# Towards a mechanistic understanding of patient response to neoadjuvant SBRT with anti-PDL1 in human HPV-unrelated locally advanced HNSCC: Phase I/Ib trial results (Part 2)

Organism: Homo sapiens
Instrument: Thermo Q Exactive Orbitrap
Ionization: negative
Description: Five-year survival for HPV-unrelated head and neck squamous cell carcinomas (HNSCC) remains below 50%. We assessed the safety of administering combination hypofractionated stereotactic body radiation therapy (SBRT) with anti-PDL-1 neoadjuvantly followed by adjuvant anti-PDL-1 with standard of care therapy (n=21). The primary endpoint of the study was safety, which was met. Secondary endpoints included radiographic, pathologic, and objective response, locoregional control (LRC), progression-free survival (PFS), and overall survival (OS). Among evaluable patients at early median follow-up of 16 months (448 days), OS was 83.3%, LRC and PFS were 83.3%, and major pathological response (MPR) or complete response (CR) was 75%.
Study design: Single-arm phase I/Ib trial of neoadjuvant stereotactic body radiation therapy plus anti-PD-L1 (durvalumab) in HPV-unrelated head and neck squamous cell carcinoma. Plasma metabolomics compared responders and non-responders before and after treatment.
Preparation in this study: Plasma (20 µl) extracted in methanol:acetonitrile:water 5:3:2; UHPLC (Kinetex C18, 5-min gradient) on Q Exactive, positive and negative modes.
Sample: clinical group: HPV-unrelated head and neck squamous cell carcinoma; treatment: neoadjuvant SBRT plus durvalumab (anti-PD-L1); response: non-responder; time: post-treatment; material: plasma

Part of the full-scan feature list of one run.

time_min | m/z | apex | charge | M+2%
0.30 | 174.955 | 1.2e6 | 1 | -
0.30 | 188.971 | 9.3e5 | - | -
0.30 | 202.987 | 6.5e5 | 1 | 1
0.30 | 146.960 | 4.7e5 | - | -
0.30 | 217.002 | 4.1e5 | - | -
0.54 | 344.005 | 2.5e5 | - | -
0.55 | 347.003 | 6.3e6 | - | -
0.55 | 348.997 | 2.3e6 | 1 | 14
0.55 | 639.094 | 7.4e5 | - | -
0.55 | 678.039 | 4.6e5 | 1 | -
0.55 | 677.040 | 4.5e5 | - | -
0.55 | 641.091 | 4.0e5 | 1 | 25
0.55 | 173.995 | 1.4e6 | 2 | -
0.55 | 101.047 | 4.5e5 | - | -
0.56 | 348.000 | 6.7e6 | - | -
0.56 | 172.997 | 3.3e6 | 1 | 6
0.56 | 173.496 | 2.0e6 | 1 | -
0.56 | 86.023 | 6.9e5 | - | -
0.56 | 258.016 | 4.6e5 | - | -
0.56 | 302.005 | 2.6e5 | - | -
0.56 | 621.121 | 5.5e6 | 1 | 6
0.56 | 583.174 | 3.9e6 | 1 | 5
0.56 | 913.212 | 1.2e6 | 1 | 13
0.56 | 640.092 | 8.7e5 | - | -
0.56 | 351.997 | 4.8e5 | - | -
0.56 | 313.065 | 4.6e5 | - | -
0.56 | 353.010 | 3.9e5 | - | -
0.56 | 391.009 | 2.4e5 | - | -
0.56 | 970.131 | 2.2e5 | 1 | -
0.57 | 951.158 | 1.0e6 | 1 | 15
0.57 | 345.002 | 2.3e5 | - | -
0.57 | 353.995 | 2.2e5 | - | -
0.57 | 145.037 | 6.1e7 | 1 | -
0.57 | 123.042 | 2.0e7 | 1 | -
0.57 | 145.538 | 6.8e6 | 1 | -
0.57 | 123.543 | 2.0e6 | - | -
0.57 | 114.055 | 1.3e6 | - | -
0.57 | 158.105 | 9.4e5 | 1 | -
0.57 | 86.023 | 9.4e5 | - | -
0.57 | 202.095 | 6.2e5 | - | -
0.57 | 203.103 | 2.3e5 | - | -
0.58 | 272.065 | 1.4e6 | - | -
0.58 | 273.073 | 9.0e5 | 1 | -
0.58 | 159.113 | 3.6e5 | - | -
0.58 | 171.076 | 2.8e5 | - | -
0.59 | 291.083 | 3.7e8 | 1 | 2
0.59 | 187.071 | 2.3e6 | 1 | -
0.59 | 605.143 | 1.2e6 | 1 | 16
0.59 | 935.181 | 4.0e5 | 1 | -
0.59 | 269.009 | 3.3e5 | - | -
0.59 | 164.010 | 3.4e8 | 2 | -
0.59 | 329.030 | 6.9e7 | 1 | 2
0.59 | 156.022 | 3.4e7 | 2 | -
0.59 | 313.053 | 2.6e7 | 1 | 14
0.59 | 96.959 | 2.5e7 | - | -
0.59 | 389.050 | 1.5e7 | 1 | 3
0.59 | 166.007 | 8.1e6 | 1 | 9
0.59 | 284.033 | 7.8e6 | 1 | -
0.59 | 261.073 | 6.4e6 | 1 | -
0.59 | 233.077 | 5.0e6 | 1 | -
0.59 | 157.020 | 4.2e6 | 2 | -
0.59 | 143.081 | 3.9e6 | 1 | -
0.59 | 659.068 | 2.4e6 | 1 | 8
0.59 | 174.040 | 2.1e6 | 1 | -
0.59 | 329.532 | 2.1e6 | - | -
0.59 | 165.008 | 2.0e6 | 2 | -
0.59 | 123.543 | 1.9e6 | - | -
0.59 | 201.087 | 1.9e6 | 1 | -
0.59 | 289.068 | 1.6e6 | 1 | -
0.59 | 157.097 | 1.4e6 | 1 | -
0.59 | 643.089 | 1.3e6 | 1 | -
0.59 | 101.047 | 1.2e6 | - | -
0.59 | 333.023 | 1.2e6 | 1 | -
0.59 | 247.093 | 1.1e6 | - | -
0.59 | 268.055 | 9.4e5 | 1 | 17
0.59 | 426.997 | 9.4e5 | - | -
0.59 | 494.049 | 9.3e5 | 2 | -
0.59 | 190.035 | 9.0e5 | - | -
0.59 | 486.060 | 8.7e5 | - | -
0.59 | 112.936 | 6.9e5 | - | -
0.59 | 183.516 | 6.5e5 | - | -
0.59 | 254.993 | 6.5e5 | - | -
0.59 | 158.045 | 6.3e5 | - | -
0.59 | 166.509 | 6.1e5 | 2 | -
0.59 | 186.979 | 5.9e5 | - | -
0.59 | 100.039 | 4.7e5 | - | -
0.59 | 256.001 | 4.7e5 | - | -
0.59 | 352.997 | 4.5e5 | - | -
0.59 | 228.990 | 4.4e5 | - | -
0.59 | 88.039 | 4.3e5 | - | -
0.59 | 257.021 | 4.1e5 | - | -
0.59 | 238.833 | 3.9e5 | - | -
0.59 | 405.027 | 3.8e5 | - | -
0.59 | 330.095 | 3.8e5 | - | -
0.59 | 245.077 | 3.7e5 | - | -
0.59 | 240.042 | 3.6e5 | - | -
0.59 | 719.089 | 3.3e5 | - | -
0.59 | 271.025 | 3.2e5 | - | -
0.59 | 172.008 | 3.1e5 | - | -
0.59 | 305.098 | 3.1e5 | - | -
0.59 | 272.033 | 3.0e5 | - | -
0.59 | 411.019 | 2.9e5 | - | -
0.59 | 98.963 | 2.8e5 | - | -
0.59 | 387.035 | 2.5e5 | - | -
0.59 | 130.050 | 2.4e5 | - | -
0.59 | 299.019 | 2.4e5 | - | -
0.59 | 283.025 | 2.4e5 | - | -
0.59 | 184.985 | 2.4e5 | - | -
0.59 | 212.065 | 2.4e5 | - | -
0.59 | 201.979 | 2.3e5 | - | -
0.59 | 486.561 | 2.3e5 | - | -
0.59 | 283.042 | 2.2e5 | - | -
0.59 | 354.993 | 2.2e5 | - | -
0.59 | 256.014 | 2.2e5 | - | -
0.59 | 197.000 | 2.2e5 | - | -
0.59 | 224.065 | 2.1e5 | - | -
0.59 | 101.548 | 2.1e5 | - | -
0.59 | 254.981 | 2.0e5 | - | -
0.59 | 207.014 | 2.0e5 | - | -
0.59 | 288.026 | 1.9e5 | - | -
0.59 | 97.958 | 1.9e5 | - | -
0.59 | 94.039 | 1.9e5 | - | -
0.59 | 327.015 | 1.8e5 | - | -
0.59 | 194.927 | 1.8e5 | - | -
0.59 | 217.082 | 1.8e5 | - | -
0.60 | 191.019 | 2.5e7 | 1 | 1
0.60 | 98.954 | 9.5e5 | - | -
0.60 | 116.034 | 7.8e5 | - | -
0.60 | 111.007 | 6.8e5 | - | -
0.60 | 133.013 | 4.9e5 | - | -
0.60 | 171.000 | 2.3e5 | - | -
0.60 | 212.958 | 2.3e5 | - | -
0.61 | 563.115 | 3.4e5 | - | -
0.61 | 153.867 | 2.1e5 | - | -
0.62 | 215.067 | 6.3e6 | 1 | -
0.62 | 134.893 | 1.9e6 | - | -
0.62 | 427.007 | 1.6e6 | - | -
0.62 | 173.008 | 7.6e5 | - | -
0.62 | 196.842 | 6.2e5 | - | -
0.62 | 136.890 | 5.8e5 | - | -
0.62 | 411.030 | 5.6e5 | - | -
0.62 | 198.839 | 4.0e5 | - | -
0.62 | 145.013 | 3.1e5 | - | -
0.62 | 476.083 | 2.7e5 | - | -
0.62 | 386.976 | 2.7e5 | - | -
0.62 | 135.893 | 2.4e5 | - | -
0.62 | 195.050 | 9.4e7 | 1 | 1
0.62 | 146.045 | 9.8e6 | 1 | -
0.62 | 132.029 | 3.2e6 | 1 | -
0.62 | 193.035 | 1.6e6 | 1 | -
0.62 | 175.071 | 1.6e6 | - | -
0.62 | 146.866 | 1.6e6 | - | -
0.62 | 144.869 | 1.5e6 | - | -
0.62 | 195.975 | 9.6e5 | - | -
0.62 | 399.095 | 9.1e5 | - | -
0.62 | 157.061 | 7.1e5 | - | -
0.62 | 274.104 | 7.0e5 | - | -
0.62 | 129.018 | 6.6e5 | - | -
0.62 | 203.066 | 5.3e5 | - | -
0.62 | 75.007 | 4.4e5 | - | -
0.62 | 176.935 | 2.8e5 | - | -
0.62 | 72.992 | 2.6e5 | - | -
0.62 | 136.050 | 2.2e5 | - | -
0.63 | 96.968 | 2.1e7 | - | -
0.63 | 132.945 | 4.4e6 | - | -
0.63 | 78.957 | 3.2e6 | - | -
0.63 | 135.029 | 3.0e6 | 1 | -
0.63 | 351.012 | 2.3e6 | 1 | -
0.63 | 313.065 | 1.6e6 | - | -
0.63 | 130.888 | 1.4e6 | 1 | 43
0.63 | 134.942 | 1.4e6 | - | -
0.63 | 128.891 | 1.3e6 | 1 | -
0.63 | 165.039 | 1.0e6 | - | -
0.63 | 140.975 | 9.8e5 | - | -
0.63 | 142.972 | 9.2e5 | - | -
0.63 | 296.038 | 8.9e5 | - | -
0.63 | 70.945 | 7.7e5 | - | -
0.63 | 239.016 | 7.6e5 | - | -
0.63 | 191.055 | 7.2e5 | - | -
0.63 | 149.044 | 6.5e5 | - | -
0.63 | 87.971 | 5.9e5 | - | -
0.63 | 72.942 | 5.8e5 | - | -
0.63 | 89.968 | 4.0e5 | - | -
0.63 | 105.018 | 3.9e5 | - | -
0.63 | 199.969 | 3.8e5 | - | -
0.63 | 368.985 | 3.5e5 | - | -
0.63 | 144.968 | 2.8e5 | - | -
0.63 | 111.019 | 1.9e5 | - | -
0.63 | 154.927 | 2.4e6 | - | -
0.63 | 156.924 | 7.7e5 | - | -
0.63 | 162.841 | 3.4e5 | - | -
0.63 | 164.839 | 2.8e5 | - | -
0.63 | 204.004 | 2.8e5 | - | -
0.64 | 92.926 | 6.7e7 | - | -
0.64 | 94.924 | 4.6e7 | - | -
0.64 | 268.801 | 1.4e7 | - | -
0.64 | 343.995 | 9.9e6 | 1 | -
0.64 | 270.798 | 9.4e6 | - | -
0.64 | 266.804 | 9.0e6 | - | -
0.64 | 96.921 | 7.7e6 | - | -
0.64 | 150.885 | 7.1e6 | - | -
0.64 | 152.883 | 6.8e6 | - | -
0.64 | 210.842 | 4.2e6 | - | -
0.64 | 288.778 | 3.8e6 | - | -
0.64 | 326.759 | 3.6e6 | - | -
0.64 | 208.845 | 3.3e6 | - | -
0.64 | 328.756 | 2.9e6 | - | -
0.64 | 272.795 | 2.8e6 | - | -
0.64 | 154.880 | 2.3e6 | - | -
0.64 | 284.775 | 2.2e6 | - | -
0.64 | 212.839 | 2.1e6 | - | -
0.64 | 108.901 | 1.7e6 | - | -
0.64 | 324.762 | 1.7e6 | - | -
0.64 | 442.677 | 1.7e6 | - | -
0.64 | 286.772 | 1.6e6 | - | -
0.64 | 253.009 | 1.2e6 | - | -
0.64 | 290.775 | 1.1e6 | - | -
0.64 | 110.898 | 1.1e6 | - | -
0.64 | 341.999 | 6.5e5 | - | -
0.64 | 255.007 | 4.0e5 | - | -
0.64 | 234.868 | 2.7e5 | - | -
0.64 | 197.807 | 2.3e5 | - | -
0.64 | 292.828 | 2.0e5 | - | -
0.64 | 187.876 | 2.0e5 | - | -
0.64 | 84.008 | 1.9e5 | - | -
0.64 | 146.982 | 1.1e7 | - | -
0.64 | 148.979 | 3.6e6 | - | -
0.64 | 292.845 | 1.5e6 | - | -
0.64 | 290.848 | 1.2e6 | - | -
0.64 | 80.915 | 8.2e5 | - | -
0.64 | 78.917 | 7.3e5 | - | -
0.64 | 234.886 | 6.5e5 | - | -
0.64 | 232.889 | 6.2e5 | - | -
0.64 | 220.870 | 5.8e5 | - | -
0.64 | 218.873 | 5.4e5 | - | -
0.64 | 131.045 | 1.9e5 | - | -
0.65 | 89.023 | 6.4e7 | 1 | 1
0.65 | 116.971 | 1.5e7 | 1 | 34
0.65 | 102.955 | 7.3e6 | - | -
0.65 | 201.037 | 3.0e6 | - | -
0.65 | 157.011 | 2.7e6 | - | -
0.65 | 104.952 | 2.5e6 | - | -
0.65 | 128.034 | 1.7e6 | - | -
0.65 | 203.020 | 8.1e5 | - | -
0.65 | 256.934 | 7.9e5 | - | -
0.65 | 338.937 | 7.5e5 | - | -
0.65 | 316.890 | 7.2e5 | - | -
0.65 | 314.893 | 7.0e5 | - | -
0.65 | 324.921 | 6.9e5 | - | -
0.65 | 242.918 | 6.1e5 | - | -
0.65 | 340.934 | 5.3e5 | - | -
0.65 | 258.931 | 5.1e5 | - | -
0.65 | 174.930 | 4.7e5 | - | -
0.65 | 252.947 | 3.0e5 | - | -
0.65 | 205.017 | 3.0e5 | - | -
0.65 | 176.927 | 2.9e5 | - | -
0.65 | 310.989 | 2.6e5 | - | -
0.65 | 406.925 | 2.5e5 | - | -
0.65 | 354.911 | 2.3e5 | - | -
0.65 | 103.951 | 2.0e5 | - | -
0.66 | 215.032 | 2.6e7 | 1 | 32
0.66 | 87.007 | 6.1e6 | 1 | -
0.66 | 145.061 | 5.8e6 | 1 | -
0.66 | 171.026 | 5.2e6 | - | -
0.66 | 269.088 | 3.9e6 | - | -
0.66 | 124.006 | 1.8e6 | - | -
0.66 | 160.998 | 1.6e6 | - | -
0.66 | 280.978 | 1.2e6 | - | -
0.66 | 198.975 | 9.5e5 | - | -
0.66 | 362.982 | 9.1e5 | - | -
0.66 | 213.016 | 8.4e5 | - | -
0.66 | 348.966 | 7.6e5 | - | -
0.66 | 139.036 | 6.3e5 | - | -
0.66 | 162.995 | 5.6e5 | - | -
0.66 | 253.030 | 5.5e5 | - | -
0.66 | 335.034 | 5.4e5 | - | -
0.66 | 444.985 | 4.2e5 | - | -
0.66 | 282.975 | 4.0e5 | - | -
0.66 | 213.049 | 4.0e5 | - | -
0.66 | 430.969 | 4.0e5 | - | -
0.66 | 169.011 | 4.0e5 | - | -
0.66 | 104.034 | 3.4e5 | - | -
0.66 | 417.037 | 3.3e5 | - | -
0.66 | 183.015 | 2.8e5 | - | -
0.66 | 364.978 | 2.7e5 | - | -
0.66 | 512.972 | 2.7e5 | - | -
0.66 | 350.963 | 2.3e5 | - | -
0.66 | 526.987 | 2.1e5 | - | -
0.66 | 364.940 | 2.0e5 | - | -
0.66 | 416.953 | 1.9e5 | - | -
0.66 | 296.952 | 1.9e5 | - | -
0.66 | 378.956 | 1.9e5 | - | -
0.66 | 103.039 | 2.8e7 | 1 | -
0.66 | 179.055 | 2.6e7 | 1 | 1
0.66 | 167.020 | 2.5e7 | 1 | -
0.66 | 101.023 | 6.9e6 | 1 | -
0.66 | 113.023 | 4.5e6 | 1 | -
0.66 | 161.044 | 4.4e6 | 1 | -
0.66 | 185.042 | 4.4e6 | 1 | -
0.66 | 119.034 | 4.4e6 | 1 | -
0.66 | 71.012 | 4.2e6 | 1 | -
0.66 | 143.034 | 3.3e6 | 1 | -
0.66 | 283.103 | 3.0e6 | - | -
0.66 | 131.034 | 1.2e6 | 1 | -
0.66 | 177.040 | 1.0e6 | - | -
0.66 | 88.039 | 6.8e5 | - | -
0.66 | 74.023 | 6.4e5 | - | -
0.66 | 127.050 | 6.2e5 | - | -
0.66 | 118.050 | 6.2e5 | - | -
0.66 | 267.046 | 5.3e5 | - | -
0.66 | 85.028 | 5.2e5 | - | -
0.66 | 249.024 | 5.0e5 | - | -
0.66 | 159.029 | 4.6e5 | - | -
0.66 | 131.081 | 3.6e5 | - | -
0.66 | 156.027 | 3.4e5 | - | -
0.66 | 349.049 | 3.3e5 | - | -
0.66 | 168.017 | 3.2e5 | - | -
0.66 | 170.042 | 3.2e5 | - | -
0.66 | 174.087 | 2.8e5 | - | -
0.66 | 175.024 | 2.5e5 | - | -
0.66 | 125.023 | 2.4e5 | - | -
0.66 | 325.125 | 2.4e5 | - | -
0.66 | 125.021 | 2.3e5 | - | -
0.66 | 186.037 | 2.3e5 | - | -
0.66 | 200.053 | 2.3e5 | - | -
0.66 | 73.028 | 2.3e5 | - | -
0.66 | 99.007 | 2.2e5 | - | -
0.66 | 166.012 | 2.1e5 | - | -
0.67 | 225.061 | 4.1e6 | 1 | 19
0.67 | 223.019 | 4.1e6 | 1 | -
0.67 | 239.077 | 3.1e6 | 1 | -
0.67 | 359.119 | 1.4e6 | - | -
0.67 | 321.080 | 9.4e5 | - | -
0.67 | 149.044 | 7.0e5 | - | -
0.67 | 181.071 | 6.9e5 | - | -
0.67 | 115.050 | 4.3e5 | - | -
0.67 | 307.065 | 4.2e5 | - | -
0.67 | 261.059 | 3.2e5 | - | -
0.67 | 127.995 | 2.6e5 | - | -
0.67 | 285.989 | 2.2e5 | - | -
0.67 | 403.083 | 2.0e5 | - | -
0.67 | 151.060 | 1.8e5 | - | -
0.67 | 154.061 | 8.7e5 | - | -
0.67 | 102.055 | 2.5e5 | - | -
0.68 | 197.031 | 6.3e6 | 1 | 5
0.68 | 223.082 | 2.4e6 | 1 | -
0.68 | 114.055 | 2.3e6 | - | -
0.68 | 209.066 | 1.0e6 | - | -
0.68 | 196.058 | 7.7e5 | - | -
0.68 | 163.060 | 7.7e5 | - | -
0.68 | 182.042 | 3.3e5 | - | -
0.68 | 260.023 | 2.3e5 | - | -
0.68 | 168.077 | 2.2e5 | - | -
0.68 | 338.118 | 1.8e5 | - | -
0.68 | 245.093 | 1.3e7 | 1 | -
0.68 | 130.086 | 9.6e6 | 1 | -
0.68 | 129.054 | 6.5e6 | 1 | -
0.68 | 116.070 | 5.9e6 | 1 | -
0.68 | 369.155 | 3.0e6 | 1 | -
0.68 | 198.074 | 2.8e6 | - | -
0.68 | 180.066 | 2.6e6 | - | -
0.68 | 117.054 | 2.5e6 | - | -
0.68 | 112.050 | 2.2e6 | - | -
0.68 | 115.039 | 2.1e6 | - | -
0.68 | 178.050 | 2.1e6 | - | -
0.68 | 212.090 | 1.8e6 | - | -
0.68 | 224.061 | 1.2e6 | - | -
0.68 | 327.096 | 9.1e5 | - | -
0.68 | 184.058 | 8.9e5 | - | -
0.68 | 230.012 | 7.6e5 | - | -
0.68 | 276.000 | 7.5e5 | - | -
0.68 | 121.028 | 7.5e5 | - | -
0.68 | 135.030 | 7.2e5 | - | -
0.68 | 312.823 | 7.2e5 | - | -
0.68 | 243.062 | 7.1e5 | - | -
0.68 | 280.078 | 4.7e5 | - | -
0.68 | 313.081 | 4.6e5 | - | -
0.68 | 131.070 | 4.1e5 | - | -
0.68 | 148.043 | 3.9e5 | - | -
0.68 | 136.039 | 3.8e5 | - | -
0.68 | 230.996 | 3.7e5 | - | -
0.68 | 161.986 | 3.6e5 | - | -
0.68 | 296.135 | 3.5e5 | - | -
0.68 | 97.039 | 3.4e5 | - | -
0.68 | 246.075 | 3.2e5 | - | -
0.68 | 362.081 | 3.2e5 | - | -
0.68 | 294.093 | 3.2e5 | - | -
0.68 | 263.104 | 3.2e5 | - | -
0.68 | 326.088 | 3.1e5 | - | -
0.68 | 310.151 | 3.1e5 | - | -
0.68 | 211.058 | 2.7e5 | - | -
0.68 | 128.070 | 2.4e5 | - | -
0.68 | 348.065 | 2.3e5 | - | -
0.68 | 451.158 | 2.1e5 | - | -
0.68 | 165.041 | 2.1e5 | - | -
0.68 | 232.059 | 2.0e5 | - | -
0.68 | 137.023 | 2.0e5 | - | -
0.68 | 376.096 | 2.0e5 | - | -
0.68 | 146.081 | 2.0e5 | - | -
0.68 | 266.062 | 2.0e5 | - | -
